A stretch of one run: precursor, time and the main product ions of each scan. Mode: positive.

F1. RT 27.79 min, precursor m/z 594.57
321.226 12%, 363.249 12%, 407.247 20%, 469.036 15%, 481.441 22%, 503.240 18%, 509.492 12%, 519.375 31%, 521.316 24%, 533.612 27%,
535.541 24%, 547.208 88%, 548.225 26%, 549.543 19%, 550.526 13%, 557.669 14%, 561.385 88%, 562.446 14%, 565.345 43%, 566.331 23%,
575.427 100%, 576.512 31%

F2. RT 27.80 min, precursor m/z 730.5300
557.142 18%, 609.301 18%, 610.354 19%, 611.233 21%, 625.353 34%, 655.345 55%, 657.369 27%, 658.688 19%, 669.798 26%, 670.548 35%,
671.593 53%, 672.666 15%, 683.685 56%, 685.619 18%, 697.369 21%, 699.322 15%, 700.747 53%, 701.402 100%, 702.337 35%, 711.522 52%,
712.562 54%, 713.704 31%

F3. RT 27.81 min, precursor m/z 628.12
345.214 59%, 485.433 17%, 502.281 17%, 511.209 19%, 537.399 23%, 555.360 26%, 567.432 19%, 569.388 26%, 581.227 34%, 582.357 27%,
584.593 29%, 591.520 17%, 594.612 17%, 595.413 57%, 596.246 16%, 597.350 21%, 599.352 100%, 600.401 36%, 608.796 37%, 609.503 75%,
610.419 34%, 611.541 25%

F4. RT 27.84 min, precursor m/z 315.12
108.093 19%, 136.178 17%, 172.209 17%, 193.012 10%, 225.266 11%, 230.142 28%, 236.955 15%, 247.032 25%, 255.230 21%, 257.247 27%,
261.121 16%, 264.721 15%, 267.204 25%, 268.229 45%, 269.131 20%, 270.276 18%, 271.121 18%, 276.203 15%, 282.165 100%, 288.324 12%,
296.344 79%, 297.253 43%

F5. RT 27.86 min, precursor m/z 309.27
137.003 31%, 138.070 2%, 155.045 1%, 183.083 6%, 190.151 3%, 195.125 13%, 208.181 2%, 216.218 2%, 221.246 1%, 232.987 1%,
234.119 14%, 235.013 1%, 236.182 14%, 252.085 3%, 262.148 100%, 263.148 9%, 264.271 2%, 279.148 6%, 280.180 83%, 281.173 7%,
290.200 6%, 291.201 2%

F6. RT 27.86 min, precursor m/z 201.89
76.886 51%, 83.006 19%, 90.943 81%, 108.045 18%, 114.024 13%, 116.978 11%, 129.063 17%, 129.971 13%, 149.994 13%, 155.134 35%,
156.116 29%, 159.064 57%, 167.177 12%, 169.034 100%, 169.985 19%, 172.936 17%, 174.110 21%, 176.176 11%, 181.159 22%, 184.118 86%,
185.234 21%, 192.074 15%

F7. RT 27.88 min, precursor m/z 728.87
305.215 5%, 373.254 10%, 430.212 9%, 433.133 12%, 477.270 6%, 509.103 8%, 555.329 8%, 563.315 8%, 602.246 6%, 607.350 7%,
608.205 5%, 609.313 8%, 610.384 5%, 623.297 24%, 624.288 12%, 653.212 35%, 654.258 19%, 655.222 16%, 656.354 8%, 699.279 100%,
700.252 39%, 701.390 8%

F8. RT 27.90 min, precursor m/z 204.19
82.961 4%, 85.917 4%, 101.886 4%, 111.993 6%, 116.092 4%, 121.147 7%, 125.955 4%, 129.073 4%, 130.007 12%, 132.956 4%,
135.086 4%, 147.051 8%, 148.184 6%, 157.083 12%, 158.057 14%, 159.081 6%, 169.139 7%, 174.990 5%, 176.230 6%, 185.238 32%,
186.129 22%, 187.149 100%

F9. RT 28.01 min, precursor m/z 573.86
323.316 23%, 335.243 19%, 366.938 20%, 384.774 20%, 385.461 24%, 416.424 21%, 432.166 80%, 469.530 46%, 482.040 20%, 502.338 19%,
513.482 20%, 514.534 20%, 515.395 51%, 527.318 49%, 528.376 100%, 529.440 54%, 530.246 31%, 541.560 32%, 545.209 65%, 547.374 26%,
555.620 31%, 556.719 36%

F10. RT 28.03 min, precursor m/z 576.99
294.084 9%, 295.274 9%, 305.159 31%, 319.121 9%, 326.282 30%, 435.155 100%, 435.770 38%, 489.359 9%, 502.396 35%, 503.319 22%,
517.531 21%, 518.554 9%, 530.222 26%, 531.427 20%, 533.174 14%, 544.309 99%, 545.497 33%, 548.434 11%, 558.357 31%, 559.439 50%,
560.218 24%, 567.040 12%

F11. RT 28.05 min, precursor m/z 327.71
158.048 3%, 171.122 2%, 174.966 3%, 186.175 100%, 207.065 2%, 209.049 2%, 215.039 6%, 216.057 3%, 228.257 4%, 233.164 6%,
237.067 6%, 248.254 5%, 249.158 4%, 251.006 22%, 253.156 4%, 266.240 3%, 282.939 27%, 284.170 4%, 292.166 3%, 295.317 8%,
296.156 2%, 310.350 22%

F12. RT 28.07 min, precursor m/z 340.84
123.095 3%, 135.144 3%, 183.161 24%, 184.001 4%, 226.215 5%, 229.802 3%, 253.075 6%, 262.238 5%, 283.340 4%, 293.255 5%,
294.206 13%, 295.233 4%, 302.047 100%, 303.714 8%, 308.256 13%, 309.342 15%, 311.297 3%, 313.081 3%, 317.232 10%, 323.277 9%,
325.166 12%, 325.987 4%

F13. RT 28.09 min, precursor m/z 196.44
69.024 13%, 81.040 5%, 83.003 6%, 93.933 9%, 97.890 5%, 109.055 11%, 122.079 6%, 136.171 9%, 137.138 8%, 139.148 69%,
140.090 8%, 150.043 13%, 151.089 16%, 153.048 15%, 156.063 4%, 162.991 3%, 168.157 78%, 169.137 61%, 174.976 9%, 178.818 100%,
180.085 17%, 188.071 11%

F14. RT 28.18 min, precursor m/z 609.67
337.296 13%, 438.204 10%, 483.153 19%, 518.309 17%, 519.427 23%, 520.403 11%, 534.498 16%, 535.492 14%, 548.414 19%, 549.319 27%,
550.491 13%, 562.328 41%, 563.361 25%, 564.423 11%, 565.315 16%, 572.504 12%, 576.499 15%, 577.424 33%, 580.298 27%, 581.299 20%,
590.493 100%, 591.418 52%

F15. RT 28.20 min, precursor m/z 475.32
304.257 9%, 321.174 10%, 333.274 19%, 334.226 12%, 349.226 11%, 361.262 11%, 385.185 16%, 415.419 15%, 417.391 52%, 428.258 9%,
429.340 100%, 430.330 21%, 439.465 9%, 443.374 18%, 444.268 11%, 445.653 13%, 446.306 17%, 447.364 30%, 448.282 11%, 456.327 34%,
457.343 95%, 458.483 28%

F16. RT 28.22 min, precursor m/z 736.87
332.946 40%, 399.385 37%, 462.486 34%, 531.615 43%, 569.356 71%, 670.988 37%, 675.528 40%, 676.853 33%, 677.759 37%, 692.419 62%,
699.611 51%, 703.475 64%, 704.457 45%, 705.310 74%, 708.280 33%, 709.416 41%, 713.486 34%, 714.549 33%, 717.605 72%, 718.512 100%,
719.330 61%, 729.213 35%

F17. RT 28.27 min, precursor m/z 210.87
95.093 32%, 97.891 60%, 98.954 100%, 99.969 26%, 110.990 28%, 111.938 63%, 112.908 40%, 122.113 22%, 142.121 21%, 165.122 30%,
166.149 98%, 168.091 24%, 169.188 26%, 178.045 31%, 180.018 52%, 181.033 32%, 182.008 90%, 183.059 82%, 183.851 18%, 192.197 20%,
194.137 24%, 196.156 46%

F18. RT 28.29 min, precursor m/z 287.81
168.214 10%, 190.935 10%, 197.197 11%, 208.038 11%, 213.150 11%, 225.228 10%, 226.966 30%, 228.088 28%, 230.115 15%, 236.203 10%,
241.145 71%, 242.129 41%, 243.271 14%, 248.162 24%, 255.146 11%, 256.866 14%, 259.188 35%, 260.222 65%, 264.945 20%, 269.038 100%,
270.122 57%, 272.221 10%

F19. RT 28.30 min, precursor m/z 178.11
62.942 6%, 81.935 9%, 92.937 11%, 107.020 22%, 109.074 4%, 111.997 25%, 117.046 15%, 118.920 12%, 121.052 50%, 122.087 8%,
134.101 8%, 134.992 28%, 136.068 9%, 137.081 12%, 140.124 7%, 148.988 100%, 150.119 40%, 151.193 11%, 152.193 8%, 159.090 37%,
160.114 12%, 170.056 7%

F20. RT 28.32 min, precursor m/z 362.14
136.088 12%, 154.149 14%, 231.261 23%, 237.999 12%, 259.327 17%, 261.176 28%, 264.155 22%, 271.137 13%, 287.279 22%, 288.313 13%,
301.274 23%, 305.223 27%, 316.192 50%, 317.171 25%, 319.286 19%, 330.220 18%, 332.319 16%, 333.406 55%, 334.127 100%, 335.248 43%,
344.289 18%, 345.259 41%

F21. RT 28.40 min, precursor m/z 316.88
133.988 14%, 134.941 10%, 147.049 13%, 149.112 8%, 199.212 7%, 199.954 9%, 203.159 7%, 205.232 6%, 213.149 7%, 218.084 6%,
235.057 6%, 246.057 7%, 256.187 17%, 262.833 10%, 271.163 30%, 282.260 11%, 283.073 15%, 284.352 7%, 285.240 47%, 289.199 6%,
299.314 100%, 300.300 15%

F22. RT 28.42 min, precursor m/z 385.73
178.094 14%, 183.133 26%, 208.006 17%, 217.220 15%, 244.171 100%, 245.091 21%, 252.804 63%, 261.112 19%, 294.119 91%, 294.750 25%,
311.157 25%, 332.181 31%, 336.976 15%, 339.107 21%, 340.368 24%, 341.372 18%, 358.135 29%, 359.249 38%, 362.064 43%, 362.894 18%,
368.344 21%, 371.088 21%

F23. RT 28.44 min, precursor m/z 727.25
305.259 5%, 308.215 5%, 370.116 4%, 373.202 10%, 430.146 13%, 433.328 9%, 477.311 5%, 509.328 7%, 555.265 10%, 563.245 4%,
602.377 6%, 607.197 6%, 609.211 9%, 623.255 26%, 624.305 5%, 637.218 4%, 653.251 39%, 654.243 12%, 655.331 12%, 699.248 100%,
700.261 24%, 709.516 4%

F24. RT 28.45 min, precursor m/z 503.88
265.850 17%, 316.257 14%, 355.321 15%, 395.093 14%, 402.379 17%, 429.300 56%, 430.326 18%, 431.433 23%, 432.361 13%, 445.536 29%,
447.509 13%, 457.378 30%, 458.381 40%, 459.211 16%, 460.442 23%, 471.231 17%, 475.198 23%, 476.282 34%, 477.237 18%, 485.511 84%,
486.358 100%, 487.294 16%

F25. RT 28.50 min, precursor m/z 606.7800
321.104 92%, 437.173 23%, 481.322 25%, 531.434 28%, 532.437 62%, 537.138 24%, 545.685 28%, 546.574 29%, 547.343 56%, 548.388 83%,
559.536 38%, 560.538 32%, 561.832 39%, 571.034 25%, 573.452 30%, 575.324 24%, 577.453 33%, 579.171 28%, 587.463 66%, 588.468 100%,
589.175 64%, 590.065 42%

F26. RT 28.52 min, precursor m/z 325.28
114.858 21%, 224.990 22%, 248.717 86%, 250.115 22%, 251.103 38%, 252.116 36%, 253.062 75%, 264.329 22%, 265.116 38%, 266.037 28%,
278.121 100%, 279.281 43%, 280.163 25%, 281.241 22%, 288.204 28%, 293.189 58%, 294.277 94%, 295.235 25%, 296.350 24%, 297.221 44%,
298.228 24%, 308.316 38%

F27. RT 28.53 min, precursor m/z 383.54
112.867 17%, 243.123 26%, 258.976 19%, 266.288 15%, 292.260 18%, 296.271 24%, 302.314 32%, 308.107 18%, 309.068 19%, 321.285 19%,
323.305 45%, 324.202 38%, 324.878 27%, 325.996 18%, 337.220 22%, 338.135 47%, 339.306 21%, 349.299 17%, 356.312 34%, 364.428 100%,
365.369 68%, 366.363 62%

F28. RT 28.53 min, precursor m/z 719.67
308.277 31%, 430.214 53%, 436.265 48%, 437.394 55%, 561.949 30%, 585.055 33%, 630.415 28%, 644.140 50%, 645.087 44%, 659.315 100%,
660.491 57%, 661.367 76%, 662.181 32%, 674.415 28%, 682.108 33%, 682.935 34%, 683.758 39%, 686.457 34%, 687.612 33%, 700.250 75%,
701.400 66%, 702.495 34%

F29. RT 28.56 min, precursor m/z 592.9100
294.307 22%, 308.275 24%, 309.246 35%, 310.163 78%, 321.103 100%, 342.161 29%, 435.212 30%, 467.220 36%, 518.242 40%, 519.116 32%,
532.241 22%, 533.236 87%, 534.352 34%, 546.344 59%, 547.361 27%, 560.122 49%, 561.300 33%, 565.342 25%, 573.812 57%, 574.743 25%,
575.462 30%, 576.674 23%

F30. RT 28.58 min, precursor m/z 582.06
217.202 12%, 261.070 91%, 262.150 71%, 299.227 13%, 330.090 42%, 331.179 67%, 342.222 43%, 343.206 45%, 452.263 21%, 456.182 82%,
457.218 17%, 507.314 11%, 522.237 10%, 523.190 15%, 535.329 100%, 536.267 14%, 538.440 16%, 549.348 16%, 553.243 68%, 554.264 20%,
563.254 31%, 564.361 16%

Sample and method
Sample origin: Mus musculus
MS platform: LTQ FT
Material: motor pool tissue section
Project: mouse embryo tissue section nanoDESI data dependent collection
